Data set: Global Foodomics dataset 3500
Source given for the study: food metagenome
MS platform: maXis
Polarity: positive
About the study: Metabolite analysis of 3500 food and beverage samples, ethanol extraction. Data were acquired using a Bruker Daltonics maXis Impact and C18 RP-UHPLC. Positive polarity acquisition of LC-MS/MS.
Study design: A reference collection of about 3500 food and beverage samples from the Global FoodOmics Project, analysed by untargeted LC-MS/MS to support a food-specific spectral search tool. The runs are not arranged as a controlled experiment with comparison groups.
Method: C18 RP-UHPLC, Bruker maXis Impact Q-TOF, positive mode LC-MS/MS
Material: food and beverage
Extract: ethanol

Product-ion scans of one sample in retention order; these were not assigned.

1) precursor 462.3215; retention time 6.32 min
m/z | int
:--- | :---
85.0280 | 21
119.0843 | 7
121.1005 | 8
144.1008 | 10
147.1176 | 6
184.0730 | 7
462.3195 | 100

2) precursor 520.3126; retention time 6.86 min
m/z | int
:--- | :---
121.1008 | 5
135.1158 | 9
152.0563 | 100
153.0594 | 11
184.0739 | 6
219.2059 | 5
237.2226 | 28
238.2242 | 4
369.2655 | 16
370.2718 | 4

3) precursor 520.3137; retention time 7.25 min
m/z | int
:--- | :---
104.1047 | 5
135.0322 | 7
152.0168 | 5
152.0562 | 100
153.0585 | 10
184.0719 | 47
369.2689 | 12

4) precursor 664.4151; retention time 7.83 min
m/z | int
:--- | :---
86.0968 | 4
111.0436 | 3
125.0008 | 3
184.0736 | 100
185.0741 | 8
540.0040 | 5
622.0250 | 46
623.0362 | 6
662.4113 | 5
664.4230 | 11

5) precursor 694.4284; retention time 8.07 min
m/z | int
:--- | :---
81.0335 | 3
163.0747 | 7
184.0761 | 15
206.1149 | 4
267.2674 | 4
341.3050 | 3
503.3726 | 100
504.3770 | 47
505.3864 | 12
644.4010 | 3

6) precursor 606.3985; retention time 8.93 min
m/z | int
:--- | :---
166.0895 | 5
184.0733 | 17
603.4566 | 8
606.3979 | 100

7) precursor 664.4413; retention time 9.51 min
m/z | int
:--- | :---
184.0743 | 32
377.2182 | 3
622.0246 | 3
664.4376 | 100

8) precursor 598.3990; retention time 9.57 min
m/z | int
:--- | :---
598.3975 | 100
598.8985 | 69

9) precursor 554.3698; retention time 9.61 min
m/z | int
:--- | :---
551.6304 | 6
554.3694 | 100

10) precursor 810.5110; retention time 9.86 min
m/z | int
:--- | :---
164.0087 | 11
184.0736 | 100
185.0762 | 5
385.2725 | 9
667.4696 | 16
668.4687 | 6
669.4878 | 30
670.4930 | 14
765.4428 | 7
808.4875 | 7

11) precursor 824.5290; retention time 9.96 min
m/z | int
:--- | :---
131.0849 | 3
184.0735 | 100
185.0762 | 5
385.2766 | 3
649.5178 | 8
650.5231 | 4
665.5128 | 3
683.5029 | 29
684.5072 | 16
685.5089 | 5

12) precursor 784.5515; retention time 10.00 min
m/z | int
:--- | :---
146.9811 | 13
184.0733 | 100
185.0750 | 4
331.2625 | 8
387.2888 | 12
599.4980 | 5
643.5286 | 27
644.5325 | 14
723.4922 | 8
782.5652 | 12

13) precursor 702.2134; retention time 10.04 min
m/z | int
:--- | :---
184.0721 | 41
223.0632 | 52
285.0108 | 34
299.0627 | 59
355.0700 | 100
356.0708 | 36
357.0681 | 18
359.0291 | 48
371.1015 | 32
429.0888 | 23

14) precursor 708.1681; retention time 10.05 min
m/z | int
:--- | :---
184.0716 | 38
357.0717 | 8
571.4760 | 8
708.1650 | 100

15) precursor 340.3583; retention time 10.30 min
m/z | int
:--- | :---
88.0757 | 4
184.0747 | 10
264.2705 | 7
340.3576 | 100

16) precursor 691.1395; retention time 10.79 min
m/z | int
:--- | :---
184.0738 | 7
223.0632 | 17
299.0627 | 8
300.0655 | 8
301.0605 | 14
355.0704 | 10
356.0697 | 8
357.0681 | 17
689.4990 | 8
691.1362 | 100

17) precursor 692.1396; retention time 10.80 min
m/z | int
:--- | :---
184.0682 | 18
223.0625 | 16
287.0105 | 13
299.0617 | 13
300.0586 | 15
358.0652 | 10
689.5278 | 10
692.1369 | 100

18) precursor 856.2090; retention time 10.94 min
m/z | int
:--- | :---
184.0733 | 100
185.0781 | 5
299.0628 | 7
355.0684 | 10
356.0711 | 8
357.0701 | 11
361.0269 | 5
373.0980 | 5
854.5704 | 11
856.2072 | 44

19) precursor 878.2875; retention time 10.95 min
m/z | int
:--- | :---
146.9812 | 15
184.0730 | 100
185.0793 | 9
672.5100 | 5
693.4872 | 32
694.4849 | 13
817.4811 | 24
818.4910 | 12
819.4833 | 6
876.5499 | 25

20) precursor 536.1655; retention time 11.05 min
m/z | int
:--- | :---
149.0448 | 29
167.0548 | 30
225.0441 | 14
281.0502 | 16
299.0614 | 100
300.0620 | 33
301.0593 | 15
344.9796 | 19
415.0355 | 26
416.0363 | 14

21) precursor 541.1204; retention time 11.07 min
m/z | int
:--- | :---
149.0462 | 2
167.0560 | 2
299.0611 | 4
300.0656 | 4
301.0596 | 6
302.0619 | 2
346.9760 | 2
417.0349 | 2
418.0348 | 1
541.1204 | 100

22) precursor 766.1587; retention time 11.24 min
m/z | int
:--- | :---
184.0729 | 49
239.2372 | 5
299.0637 | 5
354.2808 | 5
355.0708 | 6
357.0684 | 9
623.5023 | 100
624.5051 | 53
625.5099 | 9
766.1569 | 53

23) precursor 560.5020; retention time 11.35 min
m/z | int
:--- | :---
559.3883 | 7
559.4258 | 6
559.5281 | 10
560.5026 | 100

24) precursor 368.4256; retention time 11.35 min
m/z | int
:--- | :---
368.4258 | 100

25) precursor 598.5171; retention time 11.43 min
m/z | int
:--- | :---
598.5155 | 100

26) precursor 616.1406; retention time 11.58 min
m/z | int
:--- | :---
241.0942 | 33
287.0083 | 30
300.0638 | 36
301.0603 | 41
302.0593 | 31
355.0700 | 36
356.0702 | 53
357.0683 | 100
358.0683 | 74
616.1396 | 80

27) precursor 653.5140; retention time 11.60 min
m/z | int
:--- | :---
653.3306 | 1
653.4084 | 3
653.5125 | 100

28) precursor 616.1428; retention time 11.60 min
m/z | int
:--- | :---
167.0557 | 42
241.0948 | 44
287.0084 | 54
299.0620 | 41
301.0611 | 54
355.0699 | 55
356.0718 | 68
357.0680 | 95
358.0652 | 76
616.1407 | 100

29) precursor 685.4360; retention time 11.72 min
m/z | int
:--- | :---
682.5355 | 1
685.4356 | 100

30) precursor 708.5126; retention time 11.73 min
m/z | int
:--- | :---
439.2015 | 10
495.2650 | 61
496.2702 | 11
551.3286 | 83
552.3308 | 30
607.3898 | 87
608.3929 | 48
663.4542 | 100
664.4589 | 44
665.4656 | 12

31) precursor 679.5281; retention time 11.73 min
m/z | int
:--- | :---
439.2053 | 8
495.2638 | 45
496.2709 | 10
551.3248 | 44
552.3344 | 20
607.3908 | 57
608.3956 | 20
663.4546 | 34
664.4576 | 11
679.5291 | 100

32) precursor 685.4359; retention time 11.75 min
m/z | int
:--- | :---
685.4366 | 100

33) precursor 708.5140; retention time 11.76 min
m/z | int
:--- | :---
495.2672 | 67
496.2686 | 19
551.3300 | 86
552.3336 | 37
607.3918 | 100
608.3959 | 45
609.4036 | 8
663.4542 | 91
664.4568 | 48
665.4601 | 9

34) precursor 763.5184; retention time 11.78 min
m/z | int
:--- | :---
101.0708 | 100
131.0836 | 4
184.0722 | 28
185.0748 | 5
313.2692 | 5
354.2809 | 5
385.2758 | 5
623.5025 | 75
624.5040 | 29
625.5103 | 6

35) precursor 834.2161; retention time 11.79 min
m/z | int
:--- | :---
223.0616 | 34
285.0085 | 16
299.0608 | 39
355.0703 | 100
356.0696 | 29
357.0645 | 28
359.0295 | 24
371.0993 | 48
372.1024 | 15
429.0881 | 27

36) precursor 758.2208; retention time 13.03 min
m/z | int
:--- | :---
149.0457 | 33
167.0548 | 34
225.0408 | 29
239.0952 | 49
299.0626 | 100
300.0600 | 29
355.0688 | 46
359.0297 | 56
415.0387 | 43
429.0872 | 31

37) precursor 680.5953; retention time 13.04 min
m/z | int
:--- | :---
677.4593 | 3
680.5946 | 100

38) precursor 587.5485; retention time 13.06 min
m/z | int
:--- | :---
587.4259 | 1
587.5496 | 100
